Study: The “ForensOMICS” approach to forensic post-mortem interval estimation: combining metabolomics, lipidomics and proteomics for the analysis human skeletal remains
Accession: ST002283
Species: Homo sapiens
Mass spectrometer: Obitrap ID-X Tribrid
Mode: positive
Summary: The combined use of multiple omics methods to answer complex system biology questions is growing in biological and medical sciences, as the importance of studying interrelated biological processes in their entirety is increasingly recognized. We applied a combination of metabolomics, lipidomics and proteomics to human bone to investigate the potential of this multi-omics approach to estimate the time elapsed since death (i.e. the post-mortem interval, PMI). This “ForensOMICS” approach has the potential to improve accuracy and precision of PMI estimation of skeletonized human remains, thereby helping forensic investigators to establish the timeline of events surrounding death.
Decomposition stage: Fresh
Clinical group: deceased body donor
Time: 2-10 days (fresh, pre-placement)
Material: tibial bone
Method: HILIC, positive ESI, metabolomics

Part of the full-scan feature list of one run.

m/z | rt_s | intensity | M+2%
173.4628 | 4 | 1.0e5 | -
173.4594 | 6 | 1.1e5 | -
524.3728 | 7 | 9.9e4 | -
600.3814 | 7 | 4.8e4 | -
968.1629 | 7 | 4.1e4 | -
858.0981 | 8 | 1.5e5 | -
594.9448 | 8 | 8.2e4 | -
946.1504 | 8 | 4.5e4 | -
173.4620 | 8 | 2.5e5 | -
879.6096 | 8 | 1.2e5 | -
607.0931 | 8 | 1.2e5 | -
553.0190 | 8 | 1.2e5 | -
611.3862 | 8 | 8.3e4 | -
822.5718 | 8 | 6.2e4 | -
550.9190 | 8 | 5.9e4 | -
820.5077 | 8 | 4.0e4 | -
173.4596 | 14 | 1.2e5 | -
651.1193 | 14 | 9.9e4 | -
887.6061 | 14 | 8.3e4 | -
732.4590 | 14 | 8.1e4 | -
499.3130 | 14 | 5.2e4 | -
655.0780 | 14 | 5.1e4 | -
349.1826 | 14 | 4.8e4 | -
885.5471 | 14 | 4.2e4 | -
886.0490 | 16 | 4.1e4 | -
509.6980 | 18 | 4.2e4 | -
596.7108 | 20 | 1.1e5 | -
611.7205 | 20 | 5.1e4 | -
844.5839 | 21 | 4.9e4 | -
173.4621 | 24 | 1.8e5 | -
820.0100 | 24 | 6.3e4 | -
680.8043 | 26 | 4.8e4 | -
636.4438 | 26 | 8.4e4 | -
464.2985 | 26 | 7.5e4 | -
553.0191 | 26 | 5.8e4 | -
651.7884 | 26 | 4.1e4 | -
173.4623 | 28 | 1.9e5 | -
612.7590 | 28 | 6.7e4 | -
644.4572 | 31 | 4.1e4 | -
173.4599 | 31 | 1.6e5 | -
524.7072 | 34 | 9.7e4 | -
901.6225 | 34 | 8.1e4 | -
628.1929 | 34 | 4.8e4 | -
688.4330 | 37 | 8.0e4 | -
651.7882 | 37 | 6.8e4 | -
655.0778 | 40 | 4.2e4 | -
489.8148 | 52 | 4.9e4 | -
642.1097 | 53 | 4.0e4 | -
519.3752 | 55 | 4.2e4 | -
514.3890 | 56 | 9.9e4 | -
640.4012 | 56 | 8.4e4 | -
564.0698 | 56 | 6.6e4 | -
754.4728 | 56 | 6.5e4 | -
597.0450 | 56 | 6.1e4 | -
798.4974 | 56 | 5.5e4 | -
598.4183 | 56 | 4.5e4 | -
349.1825 | 56 | 4.2e4 | -
173.4601 | 57 | 1.6e5 | -
608.0965 | 57 | 4.1e4 | -
553.3534 | 57 | 4.0e4 | -
173.4611 | 75 | 2.1e5 | -
646.4673 | 75 | 1.6e5 | -
612.7591 | 75 | 5.7e4 | -
753.9707 | 75 | 1.2e5 | -
511.3259 | 75 | 1.2e5 | -
536.4017 | 75 | 1.2e5 | -
819.5078 | 75 | 9.7e4 | -
775.9843 | 75 | 9.5e4 | -
655.4110 | 75 | 6.3e4 | -
553.0192 | 75 | 6.2e4 | -
539.7168 | 75 | 6.0e4 | -
842.5244 | 75 | 5.1e4 | -
489.8154 | 75 | 4.8e4 | -
483.4072 | 75 | 4.7e4 | -
349.1827 | 75 | 4.4e4 | -
862.6707 | 75 | 4.1e4 | -
859.1019 | 75 | 4.0e4 | -
602.9425 | 77 | 4.7e4 | -
666.4667 | 82 | 5.1e4 | -
640.7371 | 82 | 4.6e4 | -
906.6959 | 82 | 4.2e4 | -
401.7630 | 82 | 4.2e4 | -
173.4593 | 83 | 1.6e5 | -
567.6947 | 83 | 7.0e4 | -
523.6682 | 83 | 6.0e4 | -
392.7483 | 83 | 4.8e4 | -
749.5377 | 83 | 4.7e4 | -
731.4567 | 83 | 1.7e5 | -
173.4626 | 83 | 1.3e5 | -
552.6849 | 83 | 1.3e5 | -
858.0980 | 83 | 1.1e5 | -
599.8800 | 83 | 1.0e5 | -
445.2873 | 83 | 1.0e5 | -
797.4953 | 83 | 9.7e4 | -
469.3598 | 83 | 9.5e4 | -
901.6227 | 83 | 9.2e4 | -
217.1042 | 83 | 6.9e4 | -
555.8536 | 83 | 6.6e4 | -
842.0233 | 83 | 6.5e4 | -
261.1300 | 83 | 6.3e4 | -
864.0363 | 83 | 5.8e4 | -
578.7453 | 83 | 5.7e4 | -
627.4346 | 83 | 5.5e4 | -
582.3696 | 83 | 5.2e4 | -
837.0870 | 83 | 5.2e4 | -
757.0329 | 83 | 4.9e4 | -
945.6480 | 83 | 4.7e4 | -
705.5114 | 83 | 4.4e4 | -
716.4346 | 83 | 4.3e4 | -
658.5081 | 83 | 4.1e4 | -
709.4434 | 84 | 1.7e5 | -
534.3863 | 84 | 1.1e5 | -
843.5811 | 84 | 9.6e4 | -
371.2272 | 84 | 9.3e4 | -
688.4331 | 84 | 8.3e4 | -
569.0674 | 84 | 7.1e4 | -
651.4542 | 84 | 6.8e4 | -
528.9056 | 84 | 6.1e4 | -
543.3387 | 84 | 6.0e4 | -
550.9188 | 84 | 5.2e4 | -
363.3099 | 84 | 4.8e4 | -
628.4975 | 84 | 4.6e4 | -
701.5587 | 84 | 4.1e4 | -
613.0935 | 87 | 4.1e4 | -
553.7231 | 88 | 1.4e5 | -
607.7614 | 88 | 1.2e5 | -
797.9968 | 88 | 9.6e4 | -
713.0074 | 88 | 7.6e4 | -
600.4308 | 88 | 4.4e4 | -
474.2898 | 88 | 4.1e4 | -
753.4692 | 91 | 1.7e5 | -
577.8667 | 91 | 9.3e4 | -
793.0619 | 91 | 8.6e4 | -
668.0725 | 91 | 7.4e4 | -
924.1378 | 91 | 6.7e4 | -
479.6426 | 91 | 6.5e4 | -
505.0897 | 91 | 5.8e4 | -
745.5845 | 91 | 4.3e4 | -
866.5954 | 91 | 4.1e4 | -
524.7074 | 94 | 5.1e4 | -
710.3810 | 96 | 5.7e4 | -
611.7206 | 96 | 5.0e4 | -
643.1488 | 97 | 5.1e4 | -
644.4900 | 97 | 2.5e5 | -
832.2380 | 97 | 1.8e5 | 43
907.2574 | 97 | 7.9e4 | -
638.8113 | 97 | 7.7e4 | -
906.2565 | 97 | 7.7e4 | -
598.0837 | 97 | 7.6e4 | -
583.4083 | 97 | 7.4e4 | -
835.2371 | 97 | 7.3e4 | -
624.1359 | 97 | 6.9e4 | -
149.2129 | 97 | 6.9e4 | -
170.1180 | 97 | 5.1e4 | -
170.1223 | 97 | 5.0e4 | -
393.2091 | 97 | 4.5e4 | -
762.2172 | 97 | 4.4e4 | -
980.2747 | 97 | 4.3e4 | -
736.5404 | 98 | 1.4e5 | -
660.9841 | 98 | 9.1e4 | -
707.4905 | 98 | 9.0e4 | -
607.3886 | 98 | 8.2e4 | -
764.5698 | 98 | 7.7e4 | -
662.4951 | 98 | 5.1e4 | -
726.5703 | 99 | 3.0e5 | -
726.6075 | 99 | 2.4e5 | -
682.5444 | 99 | 2.3e5 | -
770.6338 | 99 | 2.2e5 | -
638.5186 | 99 | 2.2e5 | -
814.6596 | 99 | 2.2e5 | -
594.4921 | 99 | 1.7e5 | -
580.4763 | 99 | 1.7e5 | -
709.3781 | 99 | 1.6e5 | -
682.5802 | 99 | 1.6e5 | -
550.4662 | 99 | 1.6e5 | -
668.5301 | 99 | 1.4e5 | -
858.6861 | 99 | 1.4e5 | -
536.4505 | 99 | 1.4e5 | -
522.4349 | 99 | 1.3e5 | -
712.5550 | 99 | 1.1e5 | -
624.5039 | 99 | 1.1e5 | -
672.8333 | 99 | 1.1e5 | -
821.5689 | 99 | 1.1e5 | -
593.0867 | 99 | 1.1e5 | -
868.6439 | 99 | 1.1e5 | -
902.7132 | 99 | 9.0e4 | -
594.5253 | 99 | 8.9e4 | -
604.7890 | 99 | 7.2e4 | -
628.1924 | 99 | 7.1e4 | -
566.5494 | 99 | 6.3e4 | -
711.3768 | 99 | 5.6e4 | -
701.8527 | 99 | 5.5e4 | -
668.5654 | 99 | 3.3e5 | -
757.6207 | 99 | 2.1e5 | -
610.4880 | 99 | 1.7e5 | -
566.4609 | 99 | 1.4e5 | -
536.4870 | 99 | 1.3e5 | -
580.5130 | 99 | 1.3e5 | -
467.3001 | 99 | 1.3e5 | -
518.3676 | 99 | 1.2e5 | -
473.3170 | 99 | 1.2e5 | -
478.4096 | 99 | 1.2e5 | -
492.4251 | 99 | 1.0e5 | -
506.4403 | 99 | 9.5e4 | -
706.4929 | 99 | 8.3e4 | -
839.6236 | 99 | 7.7e4 | -
371.3150 | 99 | 7.0e4 | -
662.5864 | 99 | 5.4e4 | -
403.2320 | 100 | 1.9e5 | -
429.3717 | 100 | 1.3e5 | -
371.1008 | 100 | 7.1e4 | -
475.2960 | 101 | 3.1e5 | -
369.1245 | 101 | 1.7e5 | -
308.0428 | 101 | 1.2e5 | -
477.4127 | 101 | 7.7e4 | -
310.0405 | 101 | 6.7e4 | -
378.3209 | 101 | 5.5e4 | -
587.4462 | 101 | 3.2e5 | -
770.5962 | 101 | 3.0e5 | -
858.6477 | 101 | 2.9e5 | -
814.6221 | 101 | 2.6e5 | -
844.6691 | 101 | 2.4e5 | -
888.6952 | 101 | 2.1e5 | -
522.4715 | 101 | 2.1e5 | -
698.5400 | 101 | 1.9e5 | -
654.5143 | 101 | 1.6e5 | -
932.7218 | 101 | 1.5e5 | -
149.0228 | 101 | 1.4e5 | -
615.4795 | 101 | 1.3e5 | -
688.4972 | 101 | 1.3e5 | -
251.9802 | 101 | 8.9e4 | -
172.1149 | 101 | 8.9e4 | -
403.3775 | 102 | 3.2e5 | -
360.9767 | 102 | 3.0e5 | -
378.3574 | 102 | 2.2e5 | -
526.8947 | 102 | 1.7e5 | -
361.2214 | 102 | 1.7e5 | -
478.4455 | 102 | 1.2e5 | -
625.5425 | 102 | 1.2e5 | -
406.3884 | 102 | 1.0e5 | -
635.4764 | 102 | 9.5e4 | -
393.2091 | 102 | 9.1e4 | -
993.7436 | 102 | 7.3e4 | -
740.4617 | 102 | 6.9e4 | -
548.4066 | 103 | 3.2e5 | -
902.6738 | 103 | 3.2e5 | -
347.3149 | 103 | 3.2e5 | -
471.3644 | 103 | 3.1e5 | -
444.3787 | 103 | 3.1e5 | -
830.6162 | 103 | 3.1e5 | -
408.3081 | 103 | 3.0e5 | -
946.7007 | 103 | 2.9e5 | -
786.5906 | 103 | 2.9e5 | -
874.6424 | 103 | 2.8e5 | -
505.4565 | 103 | 2.8e5 | -
830.6543 | 103 | 2.8e5 | -
742.5653 | 103 | 2.7e5 | -
598.4872 | 103 | 2.6e5 | -
413.3232 | 103 | 2.4e5 | -
477.4252 | 103 | 2.3e5 | -
425.3600 | 103 | 2.1e5 | -
270.2782 | 103 | 2.0e5 | -
383.3131 | 103 | 1.9e5 | -
440.2667 | 103 | 1.8e5 | -
389.3622 | 103 | 1.6e5 | -
461.4307 | 103 | 1.6e5 | -
209.1529 | 103 | 1.4e5 | -
633.4620 | 103 | 1.3e5 | -
644.3932 | 103 | 1.1e5 | -
504.3813 | 103 | 1.1e5 | -
685.4759 | 103 | 1.0e5 | -
173.1320 | 103 | 9.3e4 | -
163.0748 | 103 | 9.3e4 | -
577.4815 | 103 | 8.0e4 | -
598.4518 | 103 | 7.0e4 | -
226.1794 | 103 | 3.3e5 | -
354.3360 | 103 | 3.0e5 | -
364.3415 | 103 | 2.8e5 | -
556.9052 | 103 | 2.6e5 | -
512.3778 | 103 | 2.6e5 | -
918.6689 | 103 | 2.4e5 | -
802.6217 | 103 | 2.2e5 | -
549.4820 | 103 | 2.2e5 | -
457.3489 | 103 | 2.1e5 | -
530.4089 | 103 | 2.0e5 | -
463.3983 | 103 | 1.7e5 | -
323.2109 | 103 | 1.7e5 | -
874.6805 | 103 | 1.6e5 | -
515.3904 | 103 | 1.6e5 | -
846.6477 | 103 | 1.2e5 | -
279.1583 | 103 | 1.1e5 | -
467.2042 | 103 | 9.9e4 | -
149.0956 | 103 | 9.7e4 | -
634.4658 | 103 | 9.6e4 | -
305.1564 | 103 | 8.9e4 | -
163.1476 | 103 | 7.6e4 | -
155.0463 | 104 | 1.9e5 | -
534.8926 | 104 | 1.5e5 | -
570.9212 | 105 | 2.5e5 | -
497.4232 | 105 | 2.2e5 | -
554.4874 | 105 | 2.0e5 | -
370.2949 | 105 | 1.9e5 | -
355.2815 | 105 | 1.8e5 | -
435.3790 | 105 | 1.8e5 | -
578.9185 | 105 | 1.7e5 | -
688.4195 | 105 | 1.5e5 | -
626.4955 | 105 | 1.4e5 | -
496.3835 | 106 | 2.7e5 | -
776.4711 | 106 | 2.6e5 | -
777.4741 | 106 | 2.1e5 | -
385.2925 | 106 | 1.7e5 | -
411.2995 | 106 | 1.7e5 | -
408.3315 | 106 | 1.6e5 | -
644.5071 | 106 | 1.4e5 | -
409.3708 | 106 | 1.3e5 | -
412.3891 | 106 | 1.3e5 | -
305.2466 | 106 | 1.3e5 | -
189.1116 | 106 | 9.4e4 | -
777.5380 | 106 | 7.5e4 | -
556.4035 | 106 | 3.2e5 | -
265.2517 | 106 | 2.4e5 | -
654.4501 | 106 | 1.1e5 | -
395.2112 | 106 | 1.1e5 | -
362.2683 | 106 | 1.0e5 | -
340.2840 | 106 | 1.0e5 | -
281.2466 | 106 | 1.0e5 | -
200.2366 | 106 | 9.0e4 | -
277.1273 | 107 | 3.2e5 | -
908.5496 | 107 | 3.1e5 | -
584.4353 | 107 | 3.0e5 | -
864.5230 | 107 | 2.9e5 | -
421.3517 | 107 | 2.8e5 | -
820.4972 | 107 | 2.8e5 | -
157.0490 | 107 | 2.7e5 | -
644.4568 | 107 | 2.7e5 | -
452.3573 | 107 | 2.4e5 | -
584.3567 | 107 | 2.3e5 | -
732.4455 | 107 | 2.2e5 | -
322.2943 | 107 | 2.1e5 | -
407.3360 | 107 | 2.0e5 | -
203.0907 | 107 | 1.9e5 | -
321.2414 | 107 | 1.7e5 | -
356.2790 | 107 | 1.5e5 | -
540.3304 | 107 | 1.4e5 | -
458.3479 | 107 | 1.1e5 | -
534.0507 | 107 | 1.1e5 | -
874.7826 | 107 | 8.7e4 | -
602.4404 | 107 | 8.0e4 | -
383.2682 | 107 | 2.9e5 | -
303.2309 | 107 | 2.9e5 | -
819.6481 | 107 | 2.8e5 | -
628.4617 | 107 | 2.7e5 | -
642.4910 | 107 | 2.4e5 | -
488.3585 | 107 | 2.4e5 | -
531.3853 | 107 | 2.3e5 | -
952.5755 | 107 | 2.2e5 | -
444.3329 | 107 | 2.2e5 | -
546.3992 | 107 | 1.7e5 | -
747.5922 | 107 | 1.6e5 | -
473.3441 | 107 | 1.6e5 | -
329.2466 | 107 | 1.6e5 | -
291.2158 | 107 | 1.5e5 | -
335.2781 | 107 | 6.7e4 | -
672.4882 | 108 | 1.8e5 | -
284.1881 | 108 | 1.6e5 | -
666.4685 | 108 | 2.4e5 | -
909.5523 | 109 | 2.3e5 | -
768.5370 | 109 | 2.0e5 | -
590.4248 | 109 | 1.6e5 | -
280.2345 | 109 | 1.5e5 | -
173.1530 | 109 | 1.3e5 | -
558.4468 | 109 | 1.1e5 | -
688.4831 | 109 | 2.3e5 | -
620.4352 | 109 | 1.6e5 | -
710.9972 | 109 | 1.6e5 | -
227.1271 | 109 | 1.2e5 | -
158.1534 | 109 | 1.1e5 | -
105.5259 | 109 | 7.8e4 | -
327.2310 | 110 | 2.9e5 | -
879.6681 | 110 | 2.7e5 | -
568.3465 | 110 | 2.6e5 | -
732.5085 | 110 | 2.6e5 | -
576.4095 | 110 | 2.5e5 | -
524.3214 | 110 | 2.5e5 | -
716.5147 | 110 | 2.4e5 | -
953.5794 | 110 | 2.2e5 | -
996.6008 | 110 | 2.2e5 | -
678.4778 | 110 | 2.1e5 | -
363.2524 | 110 | 2.1e5 | -
195.1373 | 110 | 2.1e5 | -
100.5207 | 110 | 2.0e5 | -
370.2583 | 110 | 2.0e5 | -
343.2260 | 110 | 2.0e5 | -
634.4514 | 110 | 2.0e5 | -
345.2419 | 110 | 1.9e5 | -
359.2193 | 110 | 1.9e5 | -
585.4419 | 110 | 1.8e5 | -
664.4602 | 110 | 1.8e5 | -
354.2632 | 110 | 1.7e5 | -
100.5227 | 110 | 1.7e5 | -
